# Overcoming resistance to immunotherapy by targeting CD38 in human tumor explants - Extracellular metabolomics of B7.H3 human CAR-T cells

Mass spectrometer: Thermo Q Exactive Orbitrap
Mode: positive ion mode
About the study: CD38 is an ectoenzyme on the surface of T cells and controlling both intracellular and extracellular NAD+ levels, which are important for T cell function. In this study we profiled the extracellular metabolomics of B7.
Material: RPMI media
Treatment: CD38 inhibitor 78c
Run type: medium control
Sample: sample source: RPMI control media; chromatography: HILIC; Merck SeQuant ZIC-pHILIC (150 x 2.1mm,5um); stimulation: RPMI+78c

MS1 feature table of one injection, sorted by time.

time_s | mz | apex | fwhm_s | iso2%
496 | 198.088 | 1.1e6 | 15 | -
496 | 950.374 | 3.6e5 | 9 | -
497 | 232.082 | 3.0e6 | 15 | -
497 | 951.045 | 2.7e6 | 21 | -
497 | 142.074 | 1.9e6 | 13 | -
497 | 231.145 | 1.6e6 | 15 | -
497 | 166.048 | 1.6e6 | 14 | -
497 | 226.071 | 1.1e6 | 24 | -
497 | 377.141 | 4.8e5 | 16 | -
497 | 856.040 | 4.6e5 | 24 | -
497 | 301.139 | 4.3e5 | 29 | -
497 | 210.017 | 3.2e5 | 10 | -
498 | 74.024 | 2.5e6 | 13 | -
498 | 167.053 | 1.8e6 | 12 | -
498 | 330.059 | 1.6e6 | 14 | -
498 | 950.600 | 1.6e6 | 23 | -
498 | 148.043 | 8.4e5 | 14 | -
498 | 331.099 | 5.8e5 | 9 | -
498 | 855.739 | 5.4e5 | 26 | -
498 | 131.016 | 3.3e5 | 14 | -
498 | 705.656 | 3.2e5 | 10 | -
499 | 951.156 | 2.2e6 | 21 | -
499 | 114.066 | 1.9e6 | 21 | -
499 | 204.009 | 1.4e6 | 10 | -
499 | 154.044 | 7.7e5 | 15 | -
499 | 255.134 | 6.5e5 | 14 | -
499 | 479.131 | 4.8e5 | 7 | -
499 | 174.063 | 4.2e5 | 10 | -
499 | 245.077 | 4.2e5 | 29 | -
499 | 158.056 | 4.0e5 | 17 | -
499 | 194.049 | 3.5e5 | 7 | -
500 | 238.071 | 3.5e6 | 14 | -
500 | 102.055 | 2.3e6 | 17 | -
500 | 242.066 | 1.9e6 | 10 | -
500 | 75.026 | 1.9e6 | 14 | -
500 | 229.129 | 1.6e6 | 20 | -
500 | 335.106 | 8.3e5 | 20 | -
500 | 457.149 | 7.4e5 | 9 | -
500 | 855.841 | 5.6e5 | 12 | -
502 | 504.151 | 4.4e5 | 8 | -
